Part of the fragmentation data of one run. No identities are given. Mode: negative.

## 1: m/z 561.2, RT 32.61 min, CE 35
468.5  42, 472.4  38, 475.0  13, 487.0  23, 489.5  10, 492.7  26, 497.2  23, 514.9  20, 516.8  100, 518.4  74, 540.0  37, 542.9  18, 543.7  34, 552.0  22

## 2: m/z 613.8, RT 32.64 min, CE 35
242.9  27, 247.2  100, 278.1  56, 422.5  44, 481.9  34, 484.5  31, 552.1  22, 555.7  85, 564.8  25, 568.0  35, 569.0  30, 583.5  22, 584.4  60, 595.7  85, 596.7  48, 604.5  46, 613.6  30

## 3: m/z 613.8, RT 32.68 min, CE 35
439.8  20, 456.8  27, 512.1  56, 524.2  39, 525.8  15, 567.2  100, 567.8  29, 590.0  54, 595.7  54, 596.5  31, 600.6  73, 604.2  61, 604.9  25

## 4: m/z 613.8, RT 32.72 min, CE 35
527.0  75, 527.9  31, 545.2  65, 560.1  20, 566.6  27, 567.4  100, 569.7  67, 590.7  35, 595.2  19, 604.4  55, 605.4  15

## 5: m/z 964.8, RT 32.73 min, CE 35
606.8  17, 813.0  37, 917.7  69, 918.5  100, 946.7  33

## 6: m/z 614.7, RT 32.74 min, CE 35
414.3  44, 456.7  100, 469.1  20, 538.9  63, 540.9  39, 550.7  74, 557.0  18, 561.0  15, 567.5  58, 568.3  58, 568.9  98, 569.5  23, 570.2  33, 579.3  44, 592.3  76, 596.7  92, 605.1  38

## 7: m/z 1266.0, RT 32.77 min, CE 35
1006.1  8, 1106.1  100, 1213.5  7

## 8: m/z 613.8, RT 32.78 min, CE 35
546.0  81, 567.2  70, 574.6  26, 581.8  100, 591.0  38, 595.8  70, 596.7  27, 604.4  46

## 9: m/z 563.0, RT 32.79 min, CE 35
516.8  100

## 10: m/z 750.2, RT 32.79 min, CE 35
579.1  68, 680.7  45, 682.8  17, 685.8  29, 687.8  45, 704.6  54, 706.7  83, 727.0  77, 731.6  42, 741.9  49, 742.7  100, 748.5  45

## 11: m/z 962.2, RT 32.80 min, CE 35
368.5  35, 864.2  38, 897.2  81, 901.1  100, 902.1  93, 915.9  18, 943.6  41, 944.4  26

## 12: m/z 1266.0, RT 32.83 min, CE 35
906.2  30, 1006.2  11, 1106.0  100, 1236.2  7

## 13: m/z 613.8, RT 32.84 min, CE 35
499.8  11, 506.3  16, 522.8  12, 529.8  4, 540.9  21, 550.1  6, 551.3  4, 554.4  28, 567.9  5, 571.0  24, 589.9  100, 590.9  11, 595.2  13, 595.8  15, 603.4  19, 605.0  14, 613.5  7

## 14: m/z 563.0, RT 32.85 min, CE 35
418.4  14, 431.2  41, 465.9  16, 471.0  22, 489.2  18, 517.1  13, 519.5  24, 531.4  43, 540.3  20, 545.0  100, 545.6  4, 546.3  15, 553.5  94

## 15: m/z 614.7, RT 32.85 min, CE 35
466.6  13, 473.8  7, 527.9  5, 535.5  44, 542.8  23, 567.9  32, 568.8  21, 570.7  26, 576.6  6, 596.6  19, 598.7  19, 605.8  100

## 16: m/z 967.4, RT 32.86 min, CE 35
519.9  15, 807.2  64, 923.6  12, 944.2  14, 945.4  32, 948.8  11, 951.2  100

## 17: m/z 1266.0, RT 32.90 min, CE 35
1106.0  100

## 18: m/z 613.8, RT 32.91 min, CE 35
428.8  10, 524.0  17, 555.8  6, 565.7  6, 567.7  100, 568.8  7, 570.1  4, 573.8  11, 583.5  5, 590.8  52, 595.6  55, 596.8  12, 604.5  25, 605.6  17

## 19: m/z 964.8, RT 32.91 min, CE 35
398.4  100, 918.5  54, 946.5  46, 947.3  85

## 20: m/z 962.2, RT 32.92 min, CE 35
908.9  100, 918.5  25, 921.8  26, 932.1  42, 944.2  99

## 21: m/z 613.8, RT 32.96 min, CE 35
285.3  17, 520.0  10, 522.0  57, 523.8  37, 551.7  7, 567.8  55, 570.8  14, 590.2  34, 595.6  100

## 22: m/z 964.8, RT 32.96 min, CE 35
853.8  40, 874.6  77, 894.0  63, 941.9  100

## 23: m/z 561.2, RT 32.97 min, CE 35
414.8  10, 470.8  45, 475.7  19, 501.1  12, 515.0  100, 516.0  80, 517.8  26, 524.9  43, 542.8  34, 544.0  44, 552.4  80

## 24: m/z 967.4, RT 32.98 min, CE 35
783.0  68, 806.9  61, 892.7  65, 920.6  100

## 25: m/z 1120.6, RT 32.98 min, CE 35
1029.9  60, 1111.3  100

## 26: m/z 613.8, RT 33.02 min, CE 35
488.0  13, 522.2  12, 523.8  24, 567.6  100, 569.4  27, 570.7  12, 594.7  45, 595.8  63, 596.6  28, 604.7  35, 613.9  59

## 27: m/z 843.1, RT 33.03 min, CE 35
761.2  38, 796.2  47, 797.8  24, 805.1  26, 807.6  63, 819.2  100, 824.5  30

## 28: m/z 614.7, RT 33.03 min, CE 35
358.0  15, 503.3  26, 519.5  27, 566.9  100, 568.8  24, 573.6  30, 578.2  16, 591.6  16, 592.4  73, 595.8  31, 614.8  94

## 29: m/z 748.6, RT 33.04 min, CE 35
683.2  92, 687.0  93, 704.4  28, 705.2  81, 710.7  66, 717.0  16, 729.7  30, 731.0  82, 739.5  100

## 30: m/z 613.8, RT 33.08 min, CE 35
329.0  20, 364.2  5, 440.2  9, 504.6  25, 517.2  12, 520.5  7, 529.2  6, 546.0  8, 550.2  7, 551.9  6, 567.0  100, 567.9  33, 569.9  8, 578.9  10, 581.3  35, 590.4  32, 591.4  13, 595.9  53

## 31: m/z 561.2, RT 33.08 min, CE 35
283.0  8, 449.1  7, 470.9  28, 493.0  35, 494.1  11, 512.2  22, 514.9  100, 516.0  19, 517.9  30, 519.3  35, 531.9  22, 533.7  31, 539.1  11, 543.0  27, 544.2  7, 545.2  43

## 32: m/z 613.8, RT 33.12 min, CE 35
420.1  9, 524.1  9, 525.3  22, 528.6  19, 550.2  12, 567.4  39, 569.9  31, 572.8  14, 586.8  38, 588.5  11, 594.0  14, 595.5  100, 604.6  82, 605.8  22

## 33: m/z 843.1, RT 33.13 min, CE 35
746.5  32, 785.7  24, 788.7  89, 795.5  18, 796.7  100, 798.6  17, 799.4  25, 824.9  24

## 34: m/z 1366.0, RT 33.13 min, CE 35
1337.3  100

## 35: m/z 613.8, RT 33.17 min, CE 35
276.0  12, 276.6  21, 367.3  28, 465.0  18, 477.5  72, 552.7  16, 567.0  40, 568.1  100, 577.0  24, 587.0  18, 595.8  32, 596.8  30, 598.1  34

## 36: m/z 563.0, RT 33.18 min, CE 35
363.3  9, 417.0  21, 472.4  11, 488.9  35, 504.8  42, 516.8  44, 519.8  35, 527.1  11, 528.2  21, 539.7  12, 541.2  19, 545.0  100, 548.9  36, 554.1  45, 563.1  25

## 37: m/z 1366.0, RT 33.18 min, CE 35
702.0  100, 917.7  69

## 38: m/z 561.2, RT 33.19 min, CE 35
414.9  21, 471.0  49, 472.7  57, 486.8  9, 492.9  12, 498.6  86, 515.9  27, 516.9  100, 517.7  52, 534.9  33, 537.6  42, 538.4  45, 542.9  37, 543.9  48

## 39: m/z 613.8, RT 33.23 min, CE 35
342.3  38, 496.0  22, 522.0  41, 528.5  34, 540.8  59, 547.9  23, 561.8  33, 566.9  30, 568.2  100, 570.6  33, 578.2  79, 588.7  56, 595.4  22, 605.2  62, 613.7  34

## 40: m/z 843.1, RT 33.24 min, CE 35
696.8  15, 712.7  13, 750.8  18, 755.1  25, 785.6  69, 796.8  100, 806.7  48, 809.5  64, 824.6  24, 825.8  80, 843.4  64

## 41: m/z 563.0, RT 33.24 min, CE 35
180.9  35, 432.9  19, 457.2  10, 475.4  18, 495.1  72, 510.4  74, 513.5  25, 518.4  50, 527.1  14, 528.3  25, 530.4  24, 545.1  26, 553.3  100, 562.8  28

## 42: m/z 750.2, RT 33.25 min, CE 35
547.8  32, 589.6  14, 649.8  16, 660.4  10, 677.8  43, 693.9  19, 703.8  100, 714.0  36, 726.5  23, 731.8  33, 750.1  10

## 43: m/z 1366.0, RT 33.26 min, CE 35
479.7  75, 1233.2  100

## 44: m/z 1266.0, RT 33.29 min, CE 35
1006.1  44, 1106.0  100, 1216.9  5, 1243.1  12

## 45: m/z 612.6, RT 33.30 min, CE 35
425.1  8, 524.0  46, 524.8  61, 539.0  58, 541.2  37, 544.0  17, 545.0  18, 549.8  24, 566.3  19, 567.8  15, 568.8  11, 580.3  72, 585.0  21, 593.3  100, 594.8  51, 596.7  28, 603.4  86, 612.3  78

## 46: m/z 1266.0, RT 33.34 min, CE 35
1106.0  100, 1208.3  11, 1250.0  6

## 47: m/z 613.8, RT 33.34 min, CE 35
389.7  49, 526.9  35, 538.7  17, 565.9  17, 569.2  43, 569.9  37, 571.0  100, 583.0  23, 596.0  60, 596.8  30, 604.3  57

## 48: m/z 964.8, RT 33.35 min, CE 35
854.0  48, 916.1  100, 946.4  40

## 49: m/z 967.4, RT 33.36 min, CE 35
696.0  100, 838.7  49, 905.9  77, 948.1  35

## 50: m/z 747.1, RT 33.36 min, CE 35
455.1  15, 658.5  8, 666.2  10, 679.4  5, 700.3  8, 701.2  35, 720.1  8, 723.8  12, 728.5  64, 738.0  100

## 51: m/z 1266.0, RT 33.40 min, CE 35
1006.0  18, 1106.0  100, 1106.6  7

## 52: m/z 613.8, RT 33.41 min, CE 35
328.1  33, 512.0  8, 522.1  50, 523.5  30, 551.7  12, 562.5  31, 566.0  100, 569.0  14, 578.9  12, 582.1  18, 590.5  59, 591.6  39, 594.4  23, 595.2  87, 596.6  30, 600.1  35, 607.7  10

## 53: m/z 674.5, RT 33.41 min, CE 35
453.9  12, 509.9  65, 540.7  12, 542.2  35, 545.9  19, 550.9  26, 600.6  7, 608.2  33, 612.7  17, 616.1  80, 622.8  55, 628.0  54, 628.9  25, 646.3  19, 651.5  20, 656.1  100, 656.7  21, 658.2  16, 665.7  14, 674.7  33

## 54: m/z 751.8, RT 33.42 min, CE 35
705.8  100, 724.9  57, 734.0  35

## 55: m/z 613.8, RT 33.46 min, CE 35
467.3  6, 495.9  7, 518.1  9, 523.1  28, 544.7  11, 556.0  22, 558.3  12, 567.2  10, 581.4  9, 590.8  100, 595.6  28, 596.8  28, 604.9  13

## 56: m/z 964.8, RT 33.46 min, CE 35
890.6  31, 900.0  100, 904.7  57, 919.4  64, 935.8  22

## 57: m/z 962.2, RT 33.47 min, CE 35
943.1  100

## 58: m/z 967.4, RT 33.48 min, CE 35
618.3  17, 806.1  95, 807.3  100, 848.1  42, 909.4  9, 920.8  42

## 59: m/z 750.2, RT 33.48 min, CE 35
618.6  31, 681.6  37, 703.9  100, 707.9  12, 731.9  46

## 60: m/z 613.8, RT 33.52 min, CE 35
421.4  17, 484.5  40, 498.2  30, 523.7  40, 529.8  26, 540.8  37, 567.5  81, 569.7  18, 576.7  100, 586.9  48, 590.4  79, 598.5  18

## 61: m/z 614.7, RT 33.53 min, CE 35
525.7  100, 553.0  19, 568.6  46, 570.7  20

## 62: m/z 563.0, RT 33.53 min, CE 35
409.0  28, 489.0  68, 495.0  45, 516.6  19, 518.8  37, 533.4  17, 536.8  15, 540.4  64, 544.8  34, 547.9  27, 553.9  100, 562.9  42

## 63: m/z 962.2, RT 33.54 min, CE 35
702.0  100, 911.9  39

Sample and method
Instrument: LTQ-FT (Thermo Fisher Scientific)
Sample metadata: blank or medium control
Title: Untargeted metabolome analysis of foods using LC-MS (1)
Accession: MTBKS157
